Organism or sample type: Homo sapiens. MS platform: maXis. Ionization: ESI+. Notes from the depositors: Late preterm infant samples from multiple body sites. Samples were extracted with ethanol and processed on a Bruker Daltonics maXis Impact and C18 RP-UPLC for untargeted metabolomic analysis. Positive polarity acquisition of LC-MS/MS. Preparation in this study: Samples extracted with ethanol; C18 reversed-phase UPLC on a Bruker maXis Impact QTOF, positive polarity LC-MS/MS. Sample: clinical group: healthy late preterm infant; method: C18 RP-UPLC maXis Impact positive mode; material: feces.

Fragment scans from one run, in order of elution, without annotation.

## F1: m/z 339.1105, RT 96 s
mz: 105.034 110.071 120.080 139.040 140.070 156.075 163.075 337.105 339.108
rel. int.: 14.2 8.7 13.5 4.2 6.5 20.4 16.0 100.0 5.0

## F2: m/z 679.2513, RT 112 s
mz: 337.106 338.107 365.137 366.142 367.144
rel. int.: 47.9 10.6 100.0 23.4 3.3

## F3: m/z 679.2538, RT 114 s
mz: 337.105 338.109 365.135 366.140 367.141
rel. int.: 54.2 13.5 100.0 21.6 2.0

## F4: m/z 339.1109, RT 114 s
mz: 105.033 163.074 235.052 337.105
rel. int.: 23.9 10.9 4.5 100.0

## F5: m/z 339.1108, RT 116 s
mz: 105.032 163.076 197.012 217.037 337.105
rel. int.: 28.5 12.9 4.4 7.7 100.0

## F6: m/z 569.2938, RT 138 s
mz: 164.107 196.132 210.112 230.138 243.050 245.183 246.191 251.125 252.129 261.064 277.193 323.198 324.199 337.107 353.206 371.221 389.230 533.273
rel. int.: 9.7 8.9 8.6 3.9 3.0 9.2 3.1 10.1 8.9 2.8 5.1 100.0 18.3 6.7 13.0 12.5 10.7 5.0

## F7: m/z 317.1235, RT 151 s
mz: 105.034 149.060 150.064 152.047 166.062 167.071 178.063 179.034 181.086 182.058 183.062 192.078 194.058 195.063 197.081 209.081 235.097 263.091
rel. int.: 37.7 100.0 10.9 4.4 4.4 8.9 12.3 3.9 5.0 23.1 3.7 3.6 27.7 4.3 20.9 9.2 4.1 4.8

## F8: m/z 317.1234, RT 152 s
mz: 105.034 106.038 149.060 150.063 152.046 166.061 167.070 170.057 178.063 179.034 181.087 182.058 183.062 194.058 197.081 209.080 220.076 235.097
rel. int.: 35.4 3.6 100.0 9.9 3.2 3.1 7.1 3.1 8.7 3.7 3.0 17.4 2.7 16.1 16.5 5.2 2.3 2.5

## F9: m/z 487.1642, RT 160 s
mz: 144.103 209.078 210.082 226.024 301.074 302.077 303.070 303.193
rel. int.: 7.1 39.7 5.3 2.4 100.0 15.3 4.7 4.5

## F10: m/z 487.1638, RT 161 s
mz: 144.102 145.104 151.088 181.051 209.079 210.084 215.083 226.027 241.141 267.125 301.032 301.074 302.078 303.073 303.190 304.195 319.081 484.265
rel. int.: 29.2 2.9 3.5 2.9 41.7 3.1 2.5 4.7 2.8 4.6 3.2 100.0 16.1 6.0 7.5 2.5 2.9 2.7

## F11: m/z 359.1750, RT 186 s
mz: 70.067 105.034 106.036 121.068 163.076 181.055 184.101 197.049 199.064 215.043 215.061 217.075 218.076 233.070 235.086 236.089 237.090 357.184
rel. int.: 4.0 47.8 4.2 3.8 64.2 4.8 3.5 4.7 25.0 3.6 6.0 75.3 4.8 15.2 100.0 4.5 3.3 3.8

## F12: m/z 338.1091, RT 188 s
mz: 95.083 98.976 134.097 159.079 167.072 187.073 193.129 207.153 211.141 235.143 247.137 277.152 321.186 322.200 323.235 336.191 338.110
rel. int.: 37.9 26.2 100.0 27.9 26.2 27.2 27.6 26.9 27.9 27.9 34.8 34.1 34.8 42.1 26.9 27.9 87.6

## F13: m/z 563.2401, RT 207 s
mz: 227.060 245.071 247.093 263.081 264.085 267.155 285.132 301.097 302.100 319.108 320.112 321.113 337.107 349.216 563.238
rel. int.: 3.0 11.6 9.8 18.0 2.9 2.3 2.4 32.0 4.4 100.0 10.4 2.5 3.9 2.4 7.1

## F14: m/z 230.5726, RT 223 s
mz: 77.039 95.050 105.034 106.038 149.061 150.063 160.991 163.029 179.002 197.013 198.017 215.023 216.026
rel. int.: 6.4 11.0 100.0 10.8 59.2 9.2 7.3 2.6 16.5 29.5 2.7 43.7 3.5

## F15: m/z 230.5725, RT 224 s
mz: 77.040 95.050 105.034 106.037 119.001 149.060 150.064 160.992 163.030 179.002 181.039 197.012 198.016 215.023 216.026
rel. int.: 4.8 10.2 100.0 9.6 2.0 61.7 9.2 7.7 3.1 17.1 2.1 31.2 3.0 48.6 4.2

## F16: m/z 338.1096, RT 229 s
mz: 86.097 95.083 105.034 123.079 151.041 197.014 215.026 221.077 229.073 285.066 318.215 321.214 335.182 336.189 336.252 338.108
rel. int.: 30.1 23.8 40.4 25.7 54.9 56.1 32.3 69.0 26.3 27.6 24.8 39.2 55.8 62.7 25.4 100.0

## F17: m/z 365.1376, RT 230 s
mz: 131.087 135.081 149.019 151.074 163.077 179.001 197.013 215.024 233.114 249.151 251.127 285.069 291.158 293.133 309.166 349.201 363.189 365.142
rel. int.: 15.8 15.1 10.3 12.6 13.0 21.4 26.6 42.1 15.1 11.3 100.0 10.2 11.9 13.5 21.3 47.3 11.6 54.2

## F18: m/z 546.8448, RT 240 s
mz: 89.061 102.069 124.082 133.087 144.076 155.101 177.113 233.080 234.083 277.101 310.157 337.106 338.109 339.111 544.340 545.293
rel. int.: 13.3 3.2 4.8 14.8 2.6 2.2 8.7 16.9 2.0 2.7 5.0 100.0 18.6 2.7 2.0 3.4

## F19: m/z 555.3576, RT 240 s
mz: 80.055 89.060 102.067 120.081 124.081 133.086 144.077 165.105 166.089 177.113 221.139 230.086 259.087 276.131 277.100 301.123 329.118 553.310
rel. int.: 11.9 72.4 8.3 11.1 10.1 100.0 27.6 16.5 14.5 65.8 16.3 8.4 8.2 12.4 19.8 8.4 18.6 18.8

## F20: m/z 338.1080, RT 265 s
mz: 85.032 105.038 137.096 145.103 147.083 149.097 167.070 169.103 273.095 291.110 319.239 321.253 335.180 336.184 336.250 338.107
rel. int.: 21.5 23.8 18.0 19.6 17.8 30.6 33.2 22.0 32.7 35.5 22.9 27.8 23.8 100.0 46.8 82.0

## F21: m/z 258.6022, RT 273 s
mz: 77.040 95.049 105.033 106.037 160.990 163.075 164.078 179.001 197.012 215.021 229.037
rel. int.: 2.1 5.2 100.0 10.3 2.9 33.8 4.6 7.9 17.8 24.4 2.2

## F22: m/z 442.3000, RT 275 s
mz: 86.097 125.095 184.132 185.136 197.078 211.094 212.072 229.156 231.122 245.139 247.166 267.119 278.212 325.210 335.236 353.246 371.256 389.267
rel. int.: 3.4 3.1 100.0 12.5 5.2 5.4 4.9 4.0 3.0 3.3 3.4 4.2 3.9 3.1 3.3 10.8 12.5 4.7

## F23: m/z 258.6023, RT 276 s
mz: 77.039 95.049 105.033 106.037 115.006 123.044 133.017 160.990 163.075 164.079 179.001 191.058 197.011 198.015 209.067 215.021 216.024 233.032
rel. int.: 2.5 3.3 100.0 8.9 2.6 2.7 2.9 13.5 40.9 6.9 28.0 4.1 49.4 4.4 2.6 77.4 5.2 3.4

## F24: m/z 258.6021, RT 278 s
mz: 85.029 91.054 95.049 105.033 105.069 106.037 131.001 144.100 160.991 162.111 163.075 164.078 179.001 197.011 198.015 215.022 216.025 233.033
rel. int.: 9.8 3.8 5.2 100.0 4.6 9.2 2.7 5.7 8.9 10.2 37.0 4.7 23.0 44.6 3.6 61.1 5.3 3.7

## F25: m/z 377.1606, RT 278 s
mz: 85.029 105.033 145.069 160.990 163.075 179.001 191.058 197.011 197.082 206.087 209.067 215.022 258.100 259.101 277.073 295.084 296.088 313.094
rel. int.: 6.6 33.3 9.7 10.7 20.2 27.8 9.7 44.2 28.5 13.0 15.1 79.2 100.0 6.8 9.8 51.7 6.8 32.9

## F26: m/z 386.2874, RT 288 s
mz: 85.028 86.031 93.069 95.085 107.084 109.099 119.084 121.100 133.100 137.096 144.100 147.117 189.162 197.127 207.171 215.021 239.128 386.288
rel. int.: 73.7 4.9 5.3 8.3 4.9 11.8 8.2 6.3 13.6 8.5 20.0 6.5 21.4 4.3 6.7 4.3 4.6 100.0

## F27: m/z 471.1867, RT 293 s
mz: 125.096 227.058 227.126 233.076 245.066 245.137 261.108 262.112 263.078 264.081 281.091 283.083 301.094 302.096 319.105 429.257 430.264 471.186
rel. int.: 10.4 15.3 17.6 17.2 60.9 9.2 67.9 9.3 100.0 11.0 9.7 16.6 72.6 12.0 37.8 33.9 9.4 85.2

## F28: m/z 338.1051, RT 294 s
mz: 105.034 105.065 107.086 119.084 145.099 193.120 209.136 215.022 245.069 319.103 336.211 336.248 338.105
rel. int.: 35.4 20.5 24.7 34.6 22.3 25.8 26.6 35.6 35.4 20.2 28.4 25.0 100.0

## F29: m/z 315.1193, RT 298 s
mz: 85.028 105.032 106.036 149.058 150.061 296.258
rel. int.: 16.1 37.9 2.8 100.0 8.3 2.5

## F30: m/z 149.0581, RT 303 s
mz: 77.038 78.041 95.048 96.053 105.034 106.035 107.083 149.059
rel. int.: 16.4 2.5 32.3 2.8 100.0 6.1 2.7 15.9

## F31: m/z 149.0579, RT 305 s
mz: 77.038 95.048 105.034 106.037 149.057
rel. int.: 13.9 38.1 100.0 9.4 17.3

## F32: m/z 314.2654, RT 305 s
mz: 105.032 106.036 141.125 149.058 150.062 163.074 278.244 296.253 314.266
rel. int.: 42.3 3.3 2.6 100.0 12.2 4.4 4.7 7.6 4.1

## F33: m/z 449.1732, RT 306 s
mz: 121.064 125.094 137.057 142.157 149.058 171.096 203.124 227.127 229.065 241.138 245.134 259.156 333.090 429.254 429.295 447.237 447.277 449.174
rel. int.: 5.5 5.6 5.1 13.6 10.5 4.6 5.3 6.7 22.9 4.7 5.4 4.6 7.1 4.5 7.2 8.9 13.0 100.0

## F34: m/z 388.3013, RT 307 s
mz: 69.070 81.071 85.028 86.031 95.084 105.069 107.083 109.099 121.100 135.115 139.109 144.101 149.132 191.176 209.187 311.218 312.222 388.301
rel. int.: 2.0 2.3 100.0 5.1 2.9 5.0 4.4 3.4 6.7 6.3 2.3 16.8 3.8 8.7 7.6 28.6 3.6 94.1

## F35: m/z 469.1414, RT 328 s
mz: 149.058 163.073 233.075 261.106 279.228 294.238 297.239 315.118 337.100 338.103 365.131 386.285 387.288 388.290
rel. int.: 15.4 7.1 6.8 10.3 4.7 2.9 4.3 3.4 19.4 4.0 4.1 100.0 24.0 3.5

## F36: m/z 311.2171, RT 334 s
mz: 93.069 99.044 105.032 105.069 107.082 123.081 125.093 133.100 134.095 135.096 139.109 145.099 147.114 149.057 151.109 193.122 291.193 291.271
rel. int.: 4.9 5.1 39.2 4.6 7.1 4.5 6.2 5.6 4.6 7.5 5.2 4.0 5.2 100.0 4.2 4.0 11.6 5.7

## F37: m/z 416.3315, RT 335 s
mz: 85.027 86.031 95.085 107.083 121.098 123.115 135.115 137.130 144.099 157.049 219.207 237.218 269.172 283.188 339.249 340.253 414.319 416.330
rel. int.: 60.4 4.5 2.9 2.1 4.0 2.6 3.4 2.3 9.1 1.8 3.7 5.9 1.9 2.9 22.8 3.8 2.4 100.0

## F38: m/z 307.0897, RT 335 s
mz: 93.068 123.077 127.109 133.100 134.069 134.095 135.098 146.096 151.112 175.112 186.124 192.136 245.069 272.196 290.213 291.193 291.277 307.088
rel. int.: 4.9 5.0 4.5 6.8 5.0 100.0 4.7 7.2 4.6 5.6 12.9 5.3 5.3 10.8 5.4 6.0 7.2 7.3

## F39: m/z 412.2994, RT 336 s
mz: 85.028 95.084 107.083 109.100 111.115 113.093 119.083 121.100 123.115 135.117 144.099 149.129 159.116 191.175 271.225 339.250 410.286 412.298
rel. int.: 100.0 11.5 17.0 14.9 8.9 13.8 11.7 16.0 7.9 13.9 32.4 12.8 8.2 8.6 11.7 22.3 15.5 72.9

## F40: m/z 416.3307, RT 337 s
mz: 85.028 85.100 86.032 107.086 113.094 125.095 137.132 139.110 144.101 149.056 149.129 219.215 237.219 283.189 339.248 340.250 414.319 416.331
rel. int.: 79.5 3.5 4.4 3.1 4.5 3.5 3.7 3.3 13.2 2.9 5.3 4.4 7.1 2.9 20.4 4.6 5.8 100.0

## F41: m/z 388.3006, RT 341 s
mz: 85.027 91.054 93.068 95.084 97.101 105.067 107.084 109.101 119.047 125.096 131.083 144.100 145.047 145.098 175.012 331.188 386.286 388.300
rel. int.: 100.0 7.9 8.8 11.1 8.7 19.7 8.7 9.6 51.6 9.2 15.7 24.3 9.1 12.8 12.8 11.3 10.3 43.7

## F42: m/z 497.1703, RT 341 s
mz: 105.033 129.051 133.084 149.058 157.082 233.074 234.077 261.106 277.064 278.068 285.064 305.098 381.088 382.091 383.095 405.301 497.170
rel. int.: 1.0 4.1 0.8 1.9 0.9 33.7 3.6 2.7 7.4 0.8 1.0 1.2 29.2 6.8 0.9 0.7 100.0

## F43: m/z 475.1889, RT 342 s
mz: 105.032 149.021 149.058 150.060 159.063 161.033 163.072 164.074 245.060 257.100 261.108 275.121 355.167 361.119 415.181 429.327 473.249 473.297
rel. int.: 33.3 20.9 100.0 10.5 6.4 8.2 54.8 6.2 7.0 20.8 7.0 7.2 15.3 8.7 8.5 9.0 9.9 10.3

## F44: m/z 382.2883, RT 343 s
mz: 69.069 85.028 95.086 105.066 107.084 109.100 121.099 123.114 129.068 135.113 144.100 149.093 151.109 153.125 177.162 255.155 267.154 382.288
rel. int.: 11.1 74.9 7.8 7.2 6.5 29.0 5.7 14.4 7.2 6.6 21.3 6.8 8.8 14.6 8.9 5.8 6.6 100.0

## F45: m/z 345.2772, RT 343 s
mz: 81.071 85.027 86.031 93.069 95.047 95.084 105.031 109.099 121.098 144.099 147.114 163.072 164.079 183.175 229.142 285.203 286.203 345.275
rel. int.: 3.5 100.0 5.9 3.7 3.8 4.5 63.2 5.7 3.9 16.2 8.3 45.4 6.3 4.8 4.3 16.2 4.8 11.1

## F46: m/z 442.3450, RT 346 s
mz: 81.067 83.084 85.028 95.085 97.100 107.082 123.114 125.094 133.098 137.131 144.100 145.102 227.125 233.075 263.077 299.137 365.263 442.345
rel. int.: 4.3 4.3 61.5 6.3 5.5 4.5 5.5 9.3 5.1 4.1 14.8 3.8 6.0 4.6 3.9 4.4 5.8 100.0

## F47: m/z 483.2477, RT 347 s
mz: 107.083 123.078 125.093 153.086 189.111 193.119 211.091 239.122 240.125 245.136 267.114 285.061 295.148 296.150 446.322 481.227 481.278 483.247
rel. int.: 2.8 3.0 5.6 4.8 5.3 2.9 7.1 15.7 2.9 3.7 8.8 4.2 12.8 3.1 2.8 3.8 7.0 100.0

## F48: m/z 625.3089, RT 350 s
mz: 393.965 437.205 455.978 475.985 477.981 539.996 558.007 622.018 623.021 625.308
rel. int.: 2.1 5.9 2.2 2.5 4.0 11.0 3.4 100.0 26.2 23.2

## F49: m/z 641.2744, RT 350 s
mz: 149.058 189.110 209.114 227.123 228.127 245.065 263.076 301.091 337.098 415.156 440.318 453.173 454.175 471.182 472.185 638.391 639.326 641.274
rel. int.: 9.0 7.5 6.8 47.7 9.9 12.6 25.4 11.6 14.0 11.1 7.0 73.9 17.6 24.8 10.9 8.3 12.7 100.0

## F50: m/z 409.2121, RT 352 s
mz: 84.081 91.055 95.082 105.068 107.084 125.096 130.083 147.110 153.090 163.108 215.014 407.234 407.327 409.212
rel. int.: 8.9 5.5 6.4 9.3 6.9 6.1 9.4 5.7 6.2 6.6 6.6 13.2 7.2 100.0

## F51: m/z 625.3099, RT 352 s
mz: 393.960 413.969 455.979 475.985 477.979 539.996 558.009 622.018 623.021 625.312
rel. int.: 2.2 2.1 2.4 3.2 4.7 12.2 3.8 100.0 25.5 3.0

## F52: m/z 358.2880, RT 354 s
mz: 83.086 85.027 86.031 95.084 105.032 109.098 111.078 121.026 144.099 147.113 163.072 164.078 179.067 197.185 215.194 299.216 300.214 358.290
rel. int.: 3.2 100.0 4.6 3.3 30.2 3.5 2.8 17.0 14.4 4.2 34.3 3.2 11.3 7.4 3.1 22.8 3.7 56.2

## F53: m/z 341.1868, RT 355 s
mz: 81.069 105.032 107.084 131.083 149.057 163.072 164.074 231.053 339.101 341.189
rel. int.: 5.5 100.0 5.5 4.4 7.3 88.4 5.0 5.3 4.4 30.3

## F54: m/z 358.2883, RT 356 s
mz: 85.027 85.100 86.032 95.083 97.099 105.032 121.026 144.099 149.059 163.073 179.066 197.185 299.217 300.220 358.289
rel. int.: 100.0 2.5 2.7 2.3 2.3 22.5 9.5 10.2 3.0 14.9 7.1 5.9 14.4 4.4 50.8

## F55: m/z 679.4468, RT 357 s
mz: 335.209 337.098 338.101 363.112 363.208 365.054 365.129 365.182 365.221 366.134 366.223 367.133 367.201 368.206 677.330 677.368 677.432 679.448
rel. int.: 5.3 40.0 9.1 2.9 1.9 1.9 76.4 2.6 7.8 20.4 2.7 1.8 14.4 3.6 2.1 1.9 4.0 100.0

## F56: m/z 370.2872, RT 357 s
mz: 85.027 86.031 105.066 109.102 121.099 135.116 144.099 149.058 151.109 191.173 209.185 301.161 311.191 311.215 312.218 368.202 368.270 370.289
rel. int.: 100.0 4.2 4.5 3.2 7.8 8.4 18.6 4.1 3.3 6.3 3.9 6.0 3.9 11.3 3.1 3.1 3.3 71.8

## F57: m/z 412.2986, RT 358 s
mz: 81.068 85.028 93.069 95.048 95.082 107.084 109.097 121.098 123.117 135.078 135.116 139.071 144.100 149.131 191.176 209.189 343.161 412.297
rel. int.: 8.8 21.2 6.7 5.2 4.6 15.8 16.2 37.1 5.6 4.9 17.2 4.7 16.2 9.9 31.8 8.8 4.6 100.0

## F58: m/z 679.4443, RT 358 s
mz: 337.097 338.101 339.101 363.109 365.129 365.188 365.222 366.132 366.227 367.136 367.201 677.437 679.446
rel. int.: 67.2 14.4 2.0 2.4 100.0 7.5 8.8 23.3 2.1 2.9 5.8 2.5 33.1

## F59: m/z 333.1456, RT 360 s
mz: 105.032 106.035 149.057 150.060 197.008 215.018
rel. int.: 29.4 2.6 100.0 11.1 3.0 5.1

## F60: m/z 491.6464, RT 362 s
mz: 105.032 106.035 149.057 150.060 178.998 197.008 215.018 267.048 273.072 285.059 334.090 335.093 345.058 371.073 372.077 389.083 475.098 476.101
rel. int.: 39.3 3.0 60.6 6.4 3.6 6.8 10.6 6.2 2.4 8.9 100.0 12.6 3.2 11.9 2.5 9.1 28.8 8.0

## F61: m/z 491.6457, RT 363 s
mz: 105.031 106.035 149.056 150.060 178.998 197.008 215.018 267.048 273.071 285.058 334.090 335.092 345.057 371.072 372.076 389.082 475.097 476.100
rel. int.: 45.1 3.4 67.6 7.5 4.4 7.5 11.5 6.6 2.8 10.1 100.0 12.5 3.6 13.6 2.8 9.3 29.4 8.5

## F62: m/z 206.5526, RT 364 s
mz: 77.037 95.047 105.033 106.034 116.996 150.125 150.982 160.988 178.997 184.003 197.008 198.012 199.040
rel. int.: 13.2 14.4 100.0 8.9 6.0 8.2 13.2 22.2 44.8 7.6 86.2 5.6 5.7

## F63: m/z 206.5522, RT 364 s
mz: 56.967 77.037 95.048 105.032 116.999 150.122 150.980 160.987 178.997 180.001 197.008 201.000
rel. int.: 4.4 12.1 32.2 100.0 5.1 4.4 6.5 21.6 54.6 6.0 86.3 4.7

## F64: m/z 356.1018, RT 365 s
mz: 81.070 95.048 95.086 105.031 106.035 109.098 119.048 125.091 149.056 150.060 178.999 197.007 209.148 215.018 216.022 267.044 285.061 311.075
rel. int.: 2.9 2.1 2.5 59.4 3.3 2.4 15.8 2.4 100.0 5.9 2.8 9.8 2.5 10.9 2.1 3.4 4.7 5.2

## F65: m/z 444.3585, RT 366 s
mz: 83.084 85.027 86.030 121.098 135.113 144.099 149.130 157.046 247.238 265.247 269.170 283.182 297.200 311.214 367.277 368.278 373.217 444.359
rel. int.: 1.8 46.2 1.7 1.8 2.7 8.6 1.6 1.6 2.3 3.6 1.8 2.4 2.6 2.1 15.3 3.3 4.3 100.0

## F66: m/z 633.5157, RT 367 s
mz: 97.098 111.115 133.098 141.124 149.056 150.060 151.111 155.138 179.139 245.221 263.231 279.220 281.241 282.243 299.251 317.128 323.176 337.098
rel. int.: 6.3 5.8 4.6 5.5 100.0 10.7 4.7 5.6 7.1 12.9 16.9 4.8 35.7 8.1 26.9 6.2 4.9 28.5

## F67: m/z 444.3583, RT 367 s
mz: 85.027 86.031 109.097 121.101 135.116 139.110 144.099 145.099 149.055 149.129 265.249 269.169 355.210 367.277 368.278 373.219 374.227 444.359
rel. int.: 69.3 2.7 4.3 3.5 4.4 2.1 13.7 2.5 2.7 2.4 4.3 2.9 2.2 17.1 3.9 6.6 2.4 100.0

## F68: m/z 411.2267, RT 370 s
mz: 81.063 84.079 95.086 121.096 123.114 129.100 130.082 131.084 133.061 133.100 147.110 149.056 215.016 245.062 346.301 409.300 409.334 411.227
rel. int.: 3.3 15.9 5.5 3.1 4.8 11.2 22.8 5.7 6.5 4.0 15.1 6.8 3.2 4.3 3.2 3.2 11.2 100.0

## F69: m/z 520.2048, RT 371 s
mz: 99.041 105.031 149.056 150.059 193.081 337.122
rel. int.: 3.1 12.9 100.0 11.1 9.4 4.3

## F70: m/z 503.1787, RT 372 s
mz: 99.042 105.031 149.056 150.059 193.081 282.076 337.121 501.328
rel. int.: 2.4 13.8 100.0 11.7 4.5 2.7 2.1 2.2

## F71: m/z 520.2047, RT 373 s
mz: 99.042 105.031 149.056 150.059 184.068 193.081 249.100 305.132 337.117
rel. int.: 5.3 12.6 100.0 11.8 12.4 9.6 2.5 2.0 4.9

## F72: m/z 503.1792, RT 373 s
mz: 99.042 105.031 121.026 149.056 150.059 163.069 193.082 282.078 337.117 373.214 501.268 501.325
rel. int.: 2.4 18.7 3.5 100.0 12.5 2.8 6.2 4.0 2.9 2.3 4.1 7.3

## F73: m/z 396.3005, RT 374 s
mz: 81.070 85.027 86.030 95.083 105.069 109.100 119.081 123.112 135.109 144.099 149.055 161.128 197.006 215.019 277.095 355.203 373.215 396.301
rel. int.: 4.8 100.0 5.1 4.1 3.9 4.8 5.9 4.3 5.2 18.2 5.8 5.1 4.3 5.3 6.2 9.2 16.2 88.5

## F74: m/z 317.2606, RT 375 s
mz: 81.067 95.083 105.031 106.034 109.098 149.056 150.059
rel. int.: 2.1 4.3 38.3 3.4 2.8 100.0 10.1
